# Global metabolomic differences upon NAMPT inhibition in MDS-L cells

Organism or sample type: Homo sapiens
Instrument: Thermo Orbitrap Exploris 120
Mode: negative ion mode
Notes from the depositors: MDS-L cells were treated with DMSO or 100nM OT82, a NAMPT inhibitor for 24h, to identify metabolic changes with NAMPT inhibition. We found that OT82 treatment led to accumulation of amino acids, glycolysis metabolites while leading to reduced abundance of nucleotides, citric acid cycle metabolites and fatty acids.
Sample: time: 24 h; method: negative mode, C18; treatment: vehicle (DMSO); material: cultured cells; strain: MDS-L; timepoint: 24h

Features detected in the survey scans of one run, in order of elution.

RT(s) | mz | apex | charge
106 | 174.955 | 1.4e5 | -
106 | 183.103 | 1.4e5 | -
106 | 187.010 | 1.0e5 | -
106 | 299.113 | 7.6e4 | -
106 | 311.114 | 4.6e4 | -
106 | 129.976 | 3.0e4 | -
106 | 302.963 | 7.3e4 | -
106 | 238.913 | 3.1e4 | -
106 | 177.041 | 3.1e4 | -
106 | 283.082 | 3.0e4 | -
106 | 206.944 | 2.8e4 | -
106 | 389.182 | 1.6e5 | -
106 | 236.977 | 1.1e5 | -
106 | 151.077 | 5.8e4 | -
106 | 371.135 | 4.1e4 | -
106 | 151.040 | 3.8e4 | -
106 | 327.109 | 3.7e4 | -
106 | 283.029 | 3.1e4 | -
107 | 201.026 | 2.9e5 | -
107 | 221.958 | 2.7e5 | -
107 | 207.012 | 1.3e5 | -
107 | 159.939 | 4.7e4 | -
107 | 383.135 | 3.8e4 | -
107 | 255.124 | 1.2e5 | -
107 | 187.010 | 1.2e5 | -
107 | 231.124 | 8.9e4 | -
107 | 182.010 | 5.4e4 | -
107 | 256.155 | 5.1e4 | -
107 | 171.048 | 5.0e4 | -
107 | 415.161 | 4.1e4 | -
107 | 397.150 | 4.1e4 | -
107 | 367.140 | 3.8e4 | -
107 | 295.119 | 3.1e4 | -
107 | 369.119 | 2.9e4 | -
107 | 357.119 | 2.8e4 | -
107 | 287.150 | 2.7e5 | -
107 | 159.103 | 2.7e5 | -
107 | 403.197 | 2.6e5 | -
107 | 401.079 | 2.2e5 | -
107 | 157.087 | 1.6e5 | -
107 | 413.182 | 8.4e4 | -
107 | 203.023 | 4.8e4 | -
107 | 427.161 | 4.4e4 | -
107 | 485.203 | 4.4e4 | -
107 | 381.156 | 4.0e4 | -
107 | 309.134 | 4.0e4 | -
107 | 304.104 | 3.9e4 | -
107 | 453.177 | 3.4e4 | -
107 | 112.040 | 3.3e4 | -
107 | 415.095 | 2.5e5 | -
107 | 165.056 | 1.3e5 | -
107 | 271.166 | 9.2e4 | -
107 | 369.156 | 9.1e4 | -
107 | 285.182 | 8.9e4 | -
107 | 399.166 | 7.6e4 | -
107 | 427.197 | 7.5e4 | -
107 | 429.176 | 6.2e4 | -
107 | 443.192 | 6.2e4 | -
107 | 425.182 | 5.0e4 | -
107 | 497.203 | 4.8e4 | -
107 | 376.125 | 4.7e4 | -
107 | 172.106 | 4.4e4 | -
107 | 395.171 | 4.4e4 | -
107 | 191.056 | 4.0e4 | -
107 | 163.953 | 3.2e4 | -
108 | 275.150 | 2.1e5 | -
108 | 285.171 | 1.4e5 | -
108 | 573.177 | 9.2e4 | -
108 | 101.061 | 8.5e4 | -
108 | 122.025 | 7.2e4 | -
108 | 319.045 | 7.1e4 | -
108 | 397.187 | 6.8e4 | -
108 | 318.119 | 5.6e4 | -
108 | 342.088 | 4.7e4 | -
108 | 457.244 | 4.7e4 | -
108 | 323.150 | 4.7e4 | -
108 | 455.192 | 4.6e4 | -
108 | 195.066 | 4.4e4 | -
108 | 441.177 | 4.3e4 | -
108 | 473.203 | 4.2e4 | -
108 | 351.145 | 4.1e4 | -
108 | 483.224 | 3.9e4 | -
108 | 362.146 | 3.7e4 | -
108 | 228.132 | 3.6e4 | -
108 | 211.097 | 1.0e5 | -
108 | 383.171 | 8.6e4 | -
108 | 281.139 | 7.8e4 | -
108 | 231.160 | 7.4e4 | -
108 | 369.192 | 7.2e4 | -
108 | 418.172 | 5.9e4 | -
108 | 457.208 | 5.3e4 | -
108 | 455.229 | 4.8e4 | -
108 | 360.130 | 4.8e4 | -
108 | 390.141 | 4.7e4 | -
108 | 469.208 | 4.4e4 | -
108 | 446.167 | 4.3e4 | -
108 | 432.151 | 4.1e4 | -
108 | 485.239 | 4.0e4 | -
108 | 203.129 | 3.5e4 | -
108 | 406.136 | 3.3e4 | -
